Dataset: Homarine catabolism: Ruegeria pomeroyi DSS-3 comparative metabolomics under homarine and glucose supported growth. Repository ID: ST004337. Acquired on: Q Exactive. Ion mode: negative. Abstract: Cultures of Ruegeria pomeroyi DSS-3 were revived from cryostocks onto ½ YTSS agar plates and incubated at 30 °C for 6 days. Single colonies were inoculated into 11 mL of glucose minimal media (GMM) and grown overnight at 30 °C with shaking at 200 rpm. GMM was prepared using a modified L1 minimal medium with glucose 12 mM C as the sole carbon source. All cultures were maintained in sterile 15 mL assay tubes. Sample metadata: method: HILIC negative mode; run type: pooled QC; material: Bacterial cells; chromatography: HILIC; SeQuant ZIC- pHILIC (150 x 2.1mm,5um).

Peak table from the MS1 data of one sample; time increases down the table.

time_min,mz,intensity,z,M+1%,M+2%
23.91,61.017,2.5e5,-,-,-
23.91,123.055,3.4e5,-,-,-
23.91,85.003,2.8e5,-,-,-
23.91,147.067,1.5e5,-,-,-
23.92,131.035,2.8e5,1,11,-
23.92,117.020,7.6e4,-,-,-
23.92,100.998,7.1e4,-,-,-
23.92,121.028,7.0e4,-,-,-
23.92,142.040,6.3e4,-,-,-
23.92,123.055,3.4e5,-,-,-
23.95,61.017,1.5e5,-,-,-
23.96,61.017,1.5e5,-,-,-
23.97,160.062,6.8e4,-,-,-
23.97,94.029,3.2e5,-,-,-
23.97,130.040,2.7e5,-,-,-
23.98,118.040,3.2e5,-,-,-
23.98,120.019,2.7e5,-,-,-
23.98,110.023,2.6e5,-,-,-
23.98,116.024,1.8e5,-,-,-
23.98,124.003,6.4e4,-,-,-
24.00,61.017,3.0e5,-,-,-
24.00,181.072,7.0e4,-,-,-
24.01,90.008,2.6e5,-,-,-
24.01,123.030,9.3e4,-,-,-
24.01,94.040,7.6e4,-,-,-
24.01,133.040,2.5e5,-,-,-
24.01,74.993,7.3e4,-,-,-
24.02,149.054,9.1e4,-,-,-
24.02,117.020,8.9e4,-,-,-
24.02,127.050,3.2e5,-,-,-
24.03,61.017,2.6e5,-,-,-
24.04,106.016,5.7e4,-,-,-
24.05,123.030,1.0e5,-,-,-
24.06,121.028,6.2e4,-,-,-
24.06,111.055,2.9e5,-,-,-
24.07,110.043,2.2e5,-,-,-
24.07,190.061,1.0e5,-,-,-
24.07,232.084,7.1e4,-,-,-
24.07,117.045,6.9e4,-,-,-
24.07,90.018,6.2e4,-,-,-
24.07,124.003,6.7e4,-,-,-
24.08,123.038,1.1e5,-,-,-
24.08,196.072,8.3e4,-,-,-
24.11,80.013,5.6e4,-,-,-
24.11,120.019,2.9e5,-,-,-
24.11,96.055,1.2e5,-,-,-
24.11,217.073,8.6e4,-,-,-
24.11,90.018,7.2e4,-,-,-
24.12,61.017,2.4e5,-,-,-
24.12,147.030,1.2e5,-,-,-
24.12,108.055,1.0e5,-,-,-
24.13,165.077,6.9e4,-,-,-
24.13,61.036,6.8e4,-,-,-
24.14,188.057,7.9e4,-,-,-
24.15,61.017,2.6e5,-,-,-
24.15,214.081,5.8e4,-,-,-
24.15,144.019,6.1e4,-,-,-
24.15,132.019,1.3e5,-,-,-
24.15,123.030,8.5e4,-,-,-
24.15,172.051,7.1e4,-,-,-
24.15,163.050,7.0e4,-,-,-
24.15,230.068,5.6e4,-,-,-
24.16,118.040,3.0e5,-,-,-
24.16,80.013,6.8e4,-,-,-
24.16,96.044,6.4e4,-,-,-
24.17,174.066,9.0e4,-,-,-
24.18,82.040,3.0e5,-,-,-
24.18,61.017,2.3e5,-,-,-
24.18,124.003,6.9e4,-,-,-
24.18,176.057,6.2e4,-,-,-
24.18,108.044,6.6e4,-,-,-
24.19,90.008,3.1e5,-,-,-
24.19,90.018,5.8e4,-,-,-
24.19,101.060,1.2e5,-,-,-
24.19,121.028,6.4e4,-,-,-
24.20,111.055,3.0e5,-,-,-
24.20,118.040,2.7e5,-,-,-
24.21,61.017,1.2e5,-,-,-
24.21,61.115,6.2e4,-,-,-
24.22,72.008,3.2e5,-,-,-
24.23,118.040,3.0e5,-,-,-
24.23,151.050,2.2e5,-,-,-
24.23,203.057,1.3e5,-,-,-
24.23,122.024,1.1e5,-,-,-
24.23,153.041,7.1e4,-,-,-
24.23,219.088,6.9e4,-,-,-
24.23,106.016,6.5e4,-,-,-
24.23,80.013,5.9e4,-,-,-
24.25,93.045,6.2e4,-,-,-
24.25,117.029,5.5e4,-,-,-
24.26,209.067,1.0e5,-,-,-
24.26,177.041,1.3e5,-,-,-
24.26,80.013,6.0e4,-,-,-
24.27,123.055,3.4e5,-,-,-
24.27,160.051,2.5e5,-,-,-
24.27,192.077,6.0e4,-,-,-
24.27,61.017,2.7e5,-,-,-
24.27,123.030,9.7e4,-,-,-
24.28,128.034,2.5e5,-,-,-
24.29,83.032,7.0e4,-,-,-
24.29,94.029,3.5e5,-,-,-
24.29,116.024,1.9e5,-,-,-
24.30,118.040,3.4e5,-,-,-
24.30,130.040,2.8e5,1,18,-
24.30,189.041,8.8e4,-,-,-
24.30,61.017,2.1e5,-,-,-
24.31,106.016,7.1e4,-,-,-
24.32,61.017,1.2e5,-,-,-
24.32,112.003,2.5e5,-,-,-
24.32,214.081,6.0e4,-,-,-
24.33,121.028,8.6e4,-,-,-
24.34,94.040,9.0e4,-,-,-
24.35,79.029,1.3e5,-,-,-
24.35,61.016,2.5e5,-,-,-
24.35,153.066,7.4e4,-,-,-
24.36,112.003,2.3e5,-,-,-
24.37,85.039,2.3e5,-,-,-
24.37,89.013,1.5e5,-,-,-
24.37,99.925,8.5e4,-,-,-
24.37,121.028,7.4e4,-,-,-
24.37,168.077,6.5e4,-,-,-
24.37,205.072,1.5e5,-,-,-
24.37,129.091,7.3e4,-,-,-
24.37,117.020,6.6e4,-,-,-
24.37,106.016,6.3e4,-,-,-
24.37,108.027,8.2e4,-,-,-
24.37,80.013,5.6e4,-,-,-
24.38,123.030,9.7e4,-,-,-
24.39,112.003,2.3e5,-,-,-
24.39,85.039,2.1e5,-,-,-
24.39,214.080,6.0e4,-,-,-
24.41,61.017,2.9e5,-,-,-
24.42,153.030,2.1e5,-,-,-
24.42,178.061,2.4e5,-,-,-
24.43,123.030,9.0e4,-,-,-
24.43,90.018,7.5e4,-,-,-
24.44,61.017,3.3e5,-,-,-
24.44,121.028,6.3e4,-,-,-
24.44,123.055,3.4e5,1,9,-
24.44,106.016,7.4e4,-,-,-
24.44,138.038,6.7e4,-,-,-
24.44,207.088,6.6e4,-,-,-
24.44,135.066,6.5e4,-,-,-
24.45,116.024,1.9e5,-,-,-
24.47,61.017,1.8e5,-,-,-
24.47,100.039,2.9e5,-,-,-
24.47,112.003,2.7e5,-,-,-
24.47,130.013,1.1e5,-,-,-
24.48,61.017,2.3e5,-,-,-
24.48,80.013,7.0e4,-,-,-
24.49,117.020,6.9e4,-,-,-
24.49,124.003,6.5e4,-,-,-
24.49,112.027,6.1e4,-,-,-
24.50,128.045,8.4e4,-,-,-
24.50,106.016,6.2e4,-,-,-
24.51,98.035,2.6e5,-,-,-
24.51,143.045,1.9e5,-,-,-
24.52,80.013,6.3e4,-,-,-
24.52,131.045,6.2e4,-,-,-
24.52,178.025,5.5e4,-,-,-
24.53,85.028,9.5e4,-,-,-
24.53,93.033,2.1e5,-,-,-
24.53,61.017,1.7e5,-,-,-
24.54,121.028,7.9e4,-,-,-
24.55,192.041,8.0e4,-,-,-
24.56,92.032,1.1e5,-,-,-
24.57,112.039,2.4e5,-,-,-
24.57,66.017,7.6e4,-,-,-
24.57,96.027,7.2e4,-,-,-
24.57,112.003,2.8e5,-,-,-
24.57,161.046,2.7e5,-,-,-
24.57,138.066,2.2e5,-,-,-
24.57,106.016,7.9e4,-,-,-
24.57,151.014,6.4e4,-,-,-
24.57,117.029,6.3e4,-,-,-
24.58,135.030,2.0e5,-,-,-
24.58,115.075,1.5e5,-,-,-
24.58,180.077,1.1e5,-,-,-
24.58,214.080,7.1e4,-,-,-
24.58,131.045,5.9e4,-,-,-
24.58,112.022,5.7e4,-,-,-
24.58,112.050,1.0e5,-,-,-
24.59,90.018,9.0e4,-,-,-
24.59,61.017,3.1e5,-,-,-
24.60,143.107,1.1e5,-,-,-
24.60,101.023,2.0e5,-,-,-
24.61,116.024,1.8e5,-,-,-
24.63,141.029,3.5e5,1,9,-
24.63,90.008,3.1e5,1,7,-
24.63,69.016,1.7e5,-,-,-
24.63,177.077,1.6e5,-,-,-
24.63,138.019,9.4e4,-,-,-
24.63,90.018,8.1e4,-,-,-
24.63,218.068,7.0e4,-,-,-
24.63,220.083,7.0e4,-,-,-
24.63,214.081,6.2e4,-,-,-
24.64,129.029,2.9e5,-,-,-
24.64,61.017,2.0e5,-,-,-
24.64,79.029,1.3e5,-,-,-
24.65,115.039,8.6e4,-,-,-
